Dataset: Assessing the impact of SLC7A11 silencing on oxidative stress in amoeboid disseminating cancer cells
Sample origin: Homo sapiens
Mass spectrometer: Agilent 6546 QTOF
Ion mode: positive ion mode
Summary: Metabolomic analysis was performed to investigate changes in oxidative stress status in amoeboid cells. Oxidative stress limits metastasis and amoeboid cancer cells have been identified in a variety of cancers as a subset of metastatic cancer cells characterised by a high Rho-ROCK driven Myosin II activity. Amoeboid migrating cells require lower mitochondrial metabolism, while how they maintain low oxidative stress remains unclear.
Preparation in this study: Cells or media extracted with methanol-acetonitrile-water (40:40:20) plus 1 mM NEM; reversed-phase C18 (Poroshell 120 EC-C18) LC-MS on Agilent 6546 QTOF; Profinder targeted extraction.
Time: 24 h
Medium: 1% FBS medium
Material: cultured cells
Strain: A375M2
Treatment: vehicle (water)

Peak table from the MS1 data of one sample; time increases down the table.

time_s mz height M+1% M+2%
1138 385.377 9.4e3 - -
1138 654.425 6.6e3 - -
1139 761.391 2.2e4 56 17
1139 798.584 1.0e4 68 -
1139 528.306 7.4e3 - -
1139 1200.760 6.9e3 - -
1139 547.248 6.8e3 48 -
1139 464.371 6.6e3 - -
1139 550.288 5.7e3 - -
1139 589.863 5.6e3 - -
1140 119.085 3.4e4 - -
1140 387.089 8.3e3 - -
1140 121.039 8.1e3 - -
1140 609.899 6.7e3 - -
1140 579.423 6.3e3 - -
1141 436.340 1.9e4 - -
1141 269.137 1.8e4 - -
1141 514.392 1.5e4 - -
1141 237.111 1.3e4 - -
1141 209.116 1.1e4 - -
1141 363.156 8.3e3 - -
1141 481.401 7.2e3 - -
1141 737.456 5.6e3 - -
1142 927.667 3.8e4 - -
1142 456.233 2.4e4 31 -
1142 504.278 2.4e4 39 -
1142 1161.690 6.4e3 - -
1143 631.410 1.3e4 73 -
1143 475.322 9.4e3 38 -
1143 337.118 6.3e3 - -
1144 435.170 1.7e4 37 -
1144 470.366 1.6e4 32 -
1144 369.382 1.4e4 26 -
1144 315.136 7.0e3 - -
1144 457.152 6.6e3 - -
1144 1112.707 5.9e3 - -
1145 121.028 3.0e4 - -
1145 416.273 7.2e3 - -
1146 437.343 6.8e3 - -
1147 426.341 2.4e4 23 -
1147 431.296 1.7e4 30 -
1147 540.421 8.5e3 - -
1147 399.215 6.5e3 - -
1147 804.600 5.9e3 39 -
1148 149.030 2.9e4 - -
1148 327.076 1.0e4 - -
1148 200.200 6.5e3 - -
1149 311.293 3.4e4 27 -
1149 556.454 2.6e4 39 -
1149 365.288 1.8e4 22 -
1149 1117.663 5.6e3 56 -
1150 382.315 2.9e4 25 -
1150 207.116 8.8e3 - -
1150 539.316 7.3e3 - -
1151 321.262 2.8e4 23 -
1151 299.218 2.5e4 19 -
1151 393.289 1.2e4 - -
1151 338.289 1.1e4 - -
1151 277.236 9.8e3 - -
1151 255.192 8.5e3 - -
1151 557.410 7.3e3 63 -
1151 806.571 6.0e3 - -
1152 150.026 3.5e4 - -
1152 168.036 6.3e3 - -
1153 324.194 1.2e4 - -
1153 388.359 8.9e3 - -
1153 279.169 5.6e3 - -
1155 232.110 5.5e3 - -
1156 584.471 1.2e4 - -
1156 481.257 5.6e3 - -
1157 400.377 2.2e4 33 -
1158 116.052 3.0e4 - -
1158 362.972 2.4e4 18 -
1158 659.022 1.2e4 - -
1158 465.244 1.0e4 38 -
1158 600.479 1.0e4 51 -
1158 279.230 7.7e3 - -
1158 627.337 6.9e3 - -
1158 649.317 5.6e3 - -
1159 297.240 8.2e3 - -
1159 497.219 7.2e3 - -
1159 211.961 6.1e3 - -
1160 451.228 1.9e4 25 -
1160 641.311 1.4e4 38 -
1160 636.357 1.2e4 38 -
1160 446.273 7.7e3 - -
1160 475.237 7.0e3 - -
1160 604.494 6.3e3 - -
1160 471.220 6.2e3 - -
1161 327.380 1.8e4 - -
1161 735.441 9.7e3 54 -
1161 569.308 5.6e3 - -
1162 590.453 1.2e4 - -
1162 225.147 1.1e4 - -
1162 391.402 6.3e3 - -
1162 942.631 5.7e3 - -
1163 241.122 6.1e3 - -
1163 283.173 5.9e3 - -
1164 329.152 3.3e4 25 -
1164 267.170 3.2e4 - -
1164 741.409 2.8e4 60 14
1164 327.155 1.9e4 - -
1164 211.108 1.8e4 - -
1164 131.048 1.6e4 - -
1164 444.402 1.4e4 38 -
1164 103.054 1.3e4 - -
1164 105.033 1.1e4 - -
1164 865.537 1.1e4 50 -
1164 155.046 1.0e4 - -
1164 367.108 9.4e3 - -
1164 881.530 6.4e3 82 -
1164 151.096 5.7e3 - -
1164 679.426 5.6e3 - -
1165 584.485 6.7e3 - -
1165 898.605 6.5e3 64 -
1166 211.168 7.0e3 - -
1166 351.175 6.3e3 - -
1168 219.173 2.1e4 25 -
1168 790.569 7.7e3 - -
1168 291.193 7.1e3 - -
1168 305.172 5.9e3 - -
1168 509.431 5.7e3 - -
1168 143.085 5.6e3 - -
1169 854.578 8.6e3 60 -
1169 435.197 7.3e3 - -
1169 534.439 6.8e3 - -
1169 499.222 6.4e3 - -
1170 564.335 3.7e4 39 9
1170 285.093 6.9e3 - -
1170 570.468 6.1e3 - -
1171 576.463 1.4e4 41 -
1171 497.421 6.4e3 - -
1172 359.198 1.4e4 - -
1172 389.392 9.0e3 - -
1172 419.202 8.1e3 - -
1172 564.354 7.8e3 - -
1173 627.337 1.0e4 - -
1173 433.176 9.9e3 - -
1173 810.554 9.0e3 46 -
1173 649.319 8.1e3 - -
1173 405.418 5.5e3 - -
1174 249.184 3.7e4 18 -
1174 493.238 1.5e4 37 -
1174 189.126 7.4e3 - -
1174 400.394 5.5e3 - -
1175 584.484 2.8e4 37 -
1175 567.275 1.8e4 27 -
1175 431.391 6.0e3 - -
1176 352.244 3.3e4 22 -
1176 562.320 1.6e4 45 -
1176 330.262 1.5e4 - -
1176 270.241 1.2e4 - -
1176 766.528 7.7e3 64 -
1177 389.381 9.1e3 - -
1177 473.315 7.1e3 - -
1178 460.288 7.6e3 - -
1178 1069.810 5.8e3 - -
1179 556.273 3.7e4 33 -
1179 465.243 2.9e4 31 -
1180 175.111 2.4e4 - -
1180 235.131 1.6e4 - -
1180 165.054 1.5e4 - -
1180 105.069 1.1e4 - -
1180 219.137 9.4e3 - -
1180 577.201 9.0e3 - -
1180 146.072 7.9e3 - -
1181 315.134 3.7e4 24 -
1181 575.332 1.5e4 36 -
1181 133.100 1.4e4 - -
1181 322.236 8.9e3 - -
1181 117.069 7.7e3 - -
1181 137.059 6.8e3 - -
1181 115.054 6.8e3 - -
1181 193.121 6.2e3 - -
1182 435.197 9.3e3 - -
1182 460.412 8.6e3 - -
1182 121.064 5.9e3 - -
1183 483.413 2.6e4 42 -
1183 607.240 2.3e4 34 -
1183 505.395 9.7e3 - -
1183 585.258 8.4e3 - -
1184 419.434 6.6e3 - -
1184 840.563 6.1e3 - -
1185 792.563 8.2e3 - -
1186 365.112 1.3e4 - -
1186 381.144 1.3e4 - -
1186 796.538 1.1e4 - -
1186 571.367 7.2e3 - -
1186 936.677 7.0e3 60 -
1186 797.532 5.7e3 80 -
1187 499.222 2.1e4 35 -
1187 147.080 1.3e4 - -
1189 365.149 1.9e4 33 -
1189 752.513 1.1e4 55 -
1189 748.537 1.1e4 51 35
1189 105.033 7.9e3 - -
1189 753.505 6.8e3 - -
1190 479.259 2.6e4 35 -
1190 163.074 9.7e3 - -
1190 757.468 5.7e3 - -
1190 474.304 5.7e3 - -
1191 437.191 2.3e4 24 -
1191 892.652 1.1e4 - -
1191 327.215 9.6e3 - -
1191 458.285 8.6e3 - -
1191 653.353 6.7e3 - -
1192 565.295 9.0e3 - -
1193 467.225 3.6e4 31 -
1193 512.283 1.9e4 37 -
1193 1019.605 1.8e4 72 31
1193 526.274 1.3e4 - -
1193 708.485 1.2e4 - -
1193 704.512 1.2e4 42 -
1193 530.421 9.6e3 - -
1193 709.468 9.5e3 34 -
1196 664.459 1.8e4 - -
1196 660.486 1.4e4 - -
1197 593.290 1.8e4 - -
